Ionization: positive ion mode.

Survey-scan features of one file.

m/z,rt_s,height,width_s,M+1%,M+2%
401.295,896,4.7e1,7,-,-
174.967,896,3.8e1,3,-,-
632.609,896,9.5e1,14,-,-
448.392,896,8.5e1,6,-,-
526.533,896,8.4e1,14,-,-
656.600,896,5.9e1,8,-,-
457.463,896,4.6e1,9,-,-
398.369,896,3.9e1,5,-,-
509.486,897,1.0e2,12,-,-
529.443,897,7.9e1,4,-,-
515.440,897,5.6e1,6,-,-
674.641,897,5.3e1,6,-,-
499.407,897,4.7e1,6,-,-
450.405,897,1.2e2,5,-,-
596.608,897,8.2e1,10,53,-
598.507,897,8.1e1,5,-,-
512.423,897,7.9e1,6,-,-
112.521,897,7.4e1,55,-,-
542.453,898,1.2e2,7,56,-
608.610,898,9.5e1,19,-,-
503.443,898,7.6e1,4,-,-
591.563,898,7.1e1,15,-,-
581.573,898,5.8e1,5,-,-
380.338,898,5.5e1,5,-,-
623.629,898,4.4e1,6,-,-
556.468,898,1.2e2,6,-,-
586.532,898,9.8e1,9,-,-
474.409,898,8.4e1,13,-,-
423.361,898,7.3e1,5,-,-
656.612,898,6.4e1,3,-,-
662.656,898,6.4e1,7,-,-
621.606,898,5.7e1,14,-,-
457.454,898,5.3e1,4,-,-
513.418,898,5.2e1,7,-,-
459.357,898,5.0e1,3,-,-
443.334,898,4.7e1,10,-,-
398.375,898,4.3e1,5,-,-
526.435,899,1.3e2,27,50,-
616.567,899,1.1e2,6,-,-
658.510,899,1.0e2,23,-,-
531.473,899,8.6e1,8,-,-
688.657,899,5.3e1,11,47,-
245.888,899,5.1e1,16,-,-
609.260,899,5.1e1,8,-,-
527.539,899,5.0e1,6,-,-
436.392,899,9.9e1,22,-,-
636.630,899,9.5e1,3,-,-
616.581,899,9.4e1,9,53,-
630.593,899,8.8e1,10,62,-
619.585,899,7.3e1,7,-,-
425.386,899,5.7e1,21,-,-
658.626,899,5.3e1,4,-,-
394.343,899,4.9e1,5,-,-
427.398,899,4.7e1,7,-,-
547.507,900,9.0e1,8,-,-
610.626,900,7.2e1,7,-,-
607.601,900,6.3e1,3,-,-
471.475,900,5.5e1,5,-,-
609.275,900,5.5e1,8,-,-
499.398,900,5.1e1,3,-,-
663.651,900,4.4e1,6,-,-
716.558,900,4.3e1,8,-,-
141.980,900,1.8e2,5,-,-
528.435,900,1.7e2,5,-,-
570.474,900,1.6e2,9,-,-
602.568,900,9.7e1,7,-,-
595.593,900,7.0e1,9,-,-
635.620,900,5.9e1,4,-,-
174.968,900,3.9e1,9,-,-
431.335,900,3.9e1,6,-,-
465.424,901,1.1e2,5,-,-
512.418,901,8.1e1,10,-,-
500.428,901,7.0e1,5,-,-
587.527,901,5.8e1,4,-,-
541.561,901,5.2e1,4,-,-
649.639,901,4.4e1,12,-,-
422.379,901,8.5e1,5,-,-
597.620,901,4.1e1,5,-,-
622.630,902,1.3e2,6,-,-
679.188,902,8.2e1,5,49,-
451.407,902,8.2e1,4,-,-
514.437,902,8.1e1,5,-,-
449.390,902,7.8e1,11,-,-
617.574,902,7.6e1,6,-,-
615.515,902,7.2e1,6,-,-
475.404,902,6.8e1,6,-,-
241.890,902,5.7e1,53,-,-
669.254,902,7.9e1,6,-,-
487.386,902,7.5e1,5,-,-
283.288,902,6.1e1,7,-,-
425.378,902,5.9e1,8,-,-
391.303,902,5.6e1,6,-,-
644.251,902,5.2e1,3,-,-
569.578,902,4.7e1,5,-,-
183.971,902,4.0e1,25,-,-
556.478,903,1.2e2,3,-,-
526.430,903,1.2e2,5,-,-
630.580,903,1.0e2,5,-,-
457.462,903,7.3e1,6,-,-
411.367,903,6.4e1,19,-,-
654.262,903,5.9e1,7,-,-
583.598,903,5.0e1,7,-,-
656.603,903,6.7e1,5,-,-
394.349,903,5.7e1,4,-,-
541.546,903,5.1e1,5,-,-
645.617,903,4.6e1,6,-,-
395.343,903,3.8e1,4,-,-
505.458,904,1.3e2,20,-,-
491.440,904,1.2e2,21,-,-
596.610,904,9.0e1,5,-,-
624.644,904,8.9e1,3,-,-
477.426,904,8.7e1,25,-,-
433.352,904,6.9e1,8,-,-
499.403,904,5.5e1,4,-,-
687.254,904,5.2e1,6,-,-
661.640,904,5.2e1,8,-,-
407.337,904,4.6e1,7,-,-
313.909,904,4.5e1,4,-,-
566.562,904,1.7e2,24,-,-
502.441,904,1.3e2,11,-,-
582.590,904,1.1e2,6,-,-
489.420,904,6.8e1,4,-,-
313.913,904,5.8e1,18,-,-
286.908,904,5.6e1,7,-,-
458.373,904,4.9e1,7,-,-
158.970,904,4.4e1,5,-,-
658.637,904,4.3e1,4,-,-
659.227,904,4.0e1,7,-,-
632.610,905,1.1e2,9,-,-
678.201,905,8.9e1,8,-,-
679.198,905,7.9e1,4,-,-
650.658,905,7.5e1,3,52,-
635.622,905,5.9e1,4,-,-
380.333,905,5.3e1,8,-,-
397.349,905,4.5e1,5,-,-
456.456,905,1.6e2,22,-,-
677.189,905,1.6e2,7,63,-
624.280,905,1.3e2,7,-,-
453.420,905,1.0e2,14,-,-
653.260,905,1.0e2,9,-,-
598.512,905,9.8e1,4,-,-
637.262,905,9.5e1,6,-,-
445.334,905,9.5e1,6,-,-
612.541,905,8.3e1,8,-,-
543.466,905,8.1e1,9,-,-
603.565,905,7.6e1,3,-,-
676.667,905,7.6e1,10,57,-
313.272,905,7.3e1,3,-,-
439.402,905,7.2e1,8,-,-
619.256,905,7.2e1,8,-,-
605.585,905,7.0e1,10,-,-
527.434,905,6.9e1,9,-,-
473.380,905,6.5e1,8,-,-
671.265,905,6.0e1,6,-,-
631.594,905,5.7e1,4,-,-
644.264,905,5.5e1,4,-,-
635.252,905,5.5e1,6,-,-
420.362,905,5.2e1,21,-,-
527.538,905,5.1e1,6,-,-
659.525,905,4.8e1,4,-,-
641.554,905,4.5e1,4,-,-
291.261,905,4.2e1,10,-,-
443.445,905,4.1e1,9,-,-
486.508,905,4.0e1,3,-,-
643.251,906,1.2e2,6,-,-
581.573,906,8.3e1,5,-,-
1240.516,906,8.2e1,6,-,-
485.390,906,7.5e1,15,-,-
554.446,906,7.3e1,8,-,-
421.352,906,6.6e1,6,-,-
459.363,906,6.2e1,5,-,-
636.261,906,5.8e1,8,-,-
149.956,906,4.1e1,4,-,-
623.629,906,8.9e1,7,-,-
471.480,906,6.7e1,5,-,-
443.338,906,6.1e1,3,-,-
412.389,906,5.9e1,3,-,-
442.442,907,1.0e2,33,-,-
593.585,907,9.1e1,5,-,-
501.421,907,8.6e1,5,-,-
540.448,907,8.1e1,3,-,-
589.546,907,7.8e1,20,-,-
486.407,907,7.2e1,17,-,-
428.419,907,6.6e1,9,-,-
438.402,907,1.5e2,24,-,-
498.504,907,1.5e2,14,-,-
542.460,907,1.4e2,4,-,-
453.413,907,1.0e2,4,-,-
284.916,907,9.2e1,24,-,-
421.355,907,7.4e1,5,-,-
622.617,908,1.5e2,7,-,-
440.362,908,1.2e2,5,-,-
465.420,908,1.1e2,7,-,-
626.560,908,7.0e1,13,-,-
457.454,908,5.8e1,2,-,-
794.506,908,5.1e1,9,-,-
256.916,908,4.2e1,6,-,-
569.450,908,3.9e1,5,-,-
634.624,908,1.4e2,21,-,-
286.914,908,5.6e1,4,-,-
357.266,908,3.9e1,14,-,-
630.593,909,1.1e2,8,-,-
648.633,909,1.0e2,7,-,-
642.582,909,1.0e2,7,56,-
529.447,909,9.9e1,3,-,-
746.541,909,9.4e1,4,-,-
591.566,909,9.0e1,11,-,-
434.374,909,8.1e1,26,-,-
543.454,909,7.7e1,5,-,-
684.619,909,6.4e1,4,-,-
461.395,909,5.7e1,3,-,-
407.345,909,5.6e1,8,-,-
690.671,909,4.9e1,7,-,-
444.461,909,4.2e1,7,-,-
444.360,909,4.1e1,6,-,-
586.519,909,1.4e2,8,-,-
559.501,909,1.0e2,5,-,-
638.649,909,7.5e1,17,-,-
585.503,909,7.0e1,8,-,-
745.489,909,5.7e1,5,-,-
760.572,909,5.6e1,7,-,-
790.588,909,5.2e1,10,-,-
270.286,909,5.1e1,10,-,-
443.333,909,5.1e1,4,-,-
687.657,909,4.3e1,4,-,-
780.537,909,4.2e1,4,-,-
114.020,909,4.2e1,29,-,-
540.546,910,1.4e2,16,54,-
612.530,910,9.9e1,6,-,-
455.436,910,9.9e1,27,-,-
702.542,910,8.9e1,14,-,-
435.371,910,8.7e1,28,-,-
674.655,910,8.3e1,4,-,-
475.407,910,8.0e1,5,-,-
640.584,910,7.1e1,7,-,-
366.324,910,6.7e1,33,-,-
649.647,910,5.3e1,4,-,-
414.409,910,5.0e1,8,-,-
712.641,910,4.4e1,4,-,-
834.610,910,4.0e1,4,-,-
464.424,910,1.8e2,47,-,-
488.425,910,1.1e2,7,-,-
658.506,910,1.1e2,6,-,-
595.592,910,8.7e1,6,-,-
515.431,910,7.8e1,5,-,-
408.364,910,7.0e1,21,-,-
670.600,910,7.0e1,4,-,-
165.997,910,6.4e1,22,-,-
678.682,910,5.9e1,10,-,-
675.646,910,4.8e1,4,-,-
406.346,910,4.6e1,4,-,-
584.489,911,1.1e2,6,-,-
554.459,911,8.8e1,4,-,-
437.377,911,7.8e1,9,-,-
460.390,911,7.1e1,19,-,-
473.388,911,7.0e1,4,-,-
716.545,911,6.3e1,13,-,-
401.287,911,5.5e1,6,-,-
113.969,911,5.1e1,17,-,-
615.568,911,5.1e1,4,-,-
415.299,911,4.0e1,6,-,-
571.478,911,1.0e2,14,-,-
607.596,911,1.0e2,7,-,-
284.919,911,9.7e1,4,-,-
142.996,911,8.1e1,41,-,-
587.519,911,8.1e1,7,-,-
617.580,911,7.2e1,4,-,-
419.339,911,5.8e1,18,-,-
146.988,911,5.5e1,16,-,-
730.565,911,3.9e1,8,-,-
598.521,912,1.3e2,4,-,-
636.631,912,1.2e2,12,-,-
545.483,912,1.1e2,6,-,-
453.419,912,9.9e1,6,-,-
605.571,912,9.5e1,4,-,-
660.639,912,9.4e1,4,-,-
503.438,912,8.9e1,13,-,-
485.487,912,8.8e1,12,-,-
447.366,912,7.4e1,14,-,-
397.276,912,7.3e1,8,-,-
499.404,912,7.2e1,5,-,-
313.909,912,5.9e1,15,-,-
245.889,912,5.9e1,13,-,-
349.280,912,5.3e1,4,-,-
458.465,912,5.2e1,12,-,-
514.524,912,4.8e1,6,-,-
444.349,912,4.5e1,4,-,-
744.572,912,4.1e1,4,-,-
117.965,912,4.1e1,14,-,-
568.577,912,1.4e2,17,-,-
610.621,912,1.1e2,10,-,-
646.623,912,1.1e2,24,-,-
426.402,912,7.2e1,4,-,-
500.509,912,5.5e1,4,-,-
581.474,912,3.9e1,5,-,-
563.529,913,1.3e2,16,-,-
616.576,913,1.3e2,14,-,-
600.545,913,1.2e2,12,-,-
514.443,913,1.1e2,24,-,-
141.963,913,1.1e2,14,-,-
664.670,913,7.0e1,3,-,-
682.623,913,5.3e1,4,-,-
528.548,913,5.1e1,15,-,-
407.337,913,5.0e1,4,-,-
624.634,913,1.2e2,4,-,-
499.505,913,7.5e1,14,-,-
113.970,913,5.5e1,36,-,-
690.686,913,5.3e1,6,-,-
703.541,913,5.2e1,3,-,-
381.209,913,5.1e1,7,-,-
431.334,913,4.7e1,5,-,-
354.295,913,4.5e1,12,-,-
138.985,913,3.9e1,8,-,-
143.966,914,1.9e2,63,-,-
545.487,914,1.3e2,9,-,-
543.455,914,1.0e2,6,-,-
583.604,914,6.0e1,9,-,-
165.995,914,5.1e1,5,-,-
511.392,914,4.7e1,5,-,-
556.483,914,1.7e2,6,-,-
481.458,914,1.6e2,22,-,-
572.513,914,1.6e2,10,-,-
600.529,914,1.3e2,5,-,-
563.538,914,1.2e2,5,-,-
567.560,914,1.2e2,5,-,-
669.289,914,9.2e1,5,-,-
448.392,914,9.1e1,14,-,-
501.416,914,8.0e1,6,-,-
515.441,914,7.5e1,6,-,-
383.224,914,6.1e1,5,-,-
494.810,914,5.2e1,15,-,-
256.269,914,4.4e1,14,-,-
675.659,914,4.4e1,8,-,-
483.472,915,1.6e2,18,-,-
141.990,915,1.4e2,15,-,-
475.404,915,8.8e1,4,-,-
115.970,915,8.4e1,41,-,-
635.627,915,8.2e1,10,-,-
460.382,915,7.4e1,6,-,-
461.385,915,6.9e1,5,-,-
649.631,915,6.5e1,4,-,-
425.382,915,6.5e1,8,-,-
446.377,915,6.4e1,5,-,-
486.499,915,5.9e1,11,-,-
391.296,915,5.9e1,5,-,-
420.352,915,5.6e1,9,-,-
101.013,915,5.6e1,38,-,-
223.994,915,1.5e2,114,-,-
456.454,915,1.4e2,39,-,-
113.020,915,1.2e2,48,-,-
243.890,915,1.2e2,25,-,-
573.505,915,1.2e2,5,-,-
440.424,915,1.1e2,7,-,-
582.492,915,1.1e2,10,-,-
440.356,915,1.0e2,3,-,-
421.356,915,8.2e1,12,-,-
335.281,915,7.8e1,14,-,-
500.423,915,7.7e1,11,-,-
589.247,915,7.7e1,8,40,-
645.610,915,7.3e1,18,-,-
627.563,915,6.4e1,16,-,-
111.282,915,6.0e1,28,-,-
286.909,915,5.6e1,20,-,-
611.632,915,5.4e1,7,-,-
156.997,915,5.3e1,22,-,-
689.659,915,5.1e1,6,-,-
703.550,915,4.7e1,3,-,-
747.571,915,4.3e1,5,-,-
256.919,915,3.8e1,11,-,-
596.603,916,1.4e2,20,-,-
503.433,916,1.1e2,5,-,-
423.361,916,9.9e1,17,-,-
145.961,916,8.0e1,26,-,-
411.361,916,7.2e1,5,-,-
472.485,916,5.5e1,10,-,-
712.644,916,5.4e1,8,-,-
393.321,916,4.4e1,11,-,-
453.789,916,4.2e1,7,-,-
444.456,916,4.0e1,6,-,-
526.535,916,1.9e2,11,37,-
584.503,916,1.8e2,16,-,-
186.985,916,1.6e2,65,-,-
471.476,916,8.6e1,10,-,-
366.318,916,7.3e1,6,-,-
486.402,916,7.0e1,10,-,-
673.629,916,6.1e1,6,-,-
407.343,916,5.4e1,7,-,-
463.403,917,1.2e2,34,-,-
595.592,917,1.1e2,3,-,-
660.630,917,1.1e2,4,-,-
644.604,917,1.0e2,16,-,-
617.579,917,7.8e1,4,-,-
485.383,917,7.3e1,8,-,-
500.516,917,6.7e1,10,-,-
380.331,917,5.9e1,15,-,-
383.349,917,4.2e1,8,-,-
710.648,917,4.1e1,8,-,-
517.454,917,9.6e1,34,-,-
761.482,917,9.3e1,5,-,-
449.387,917,8.3e1,4,-,-
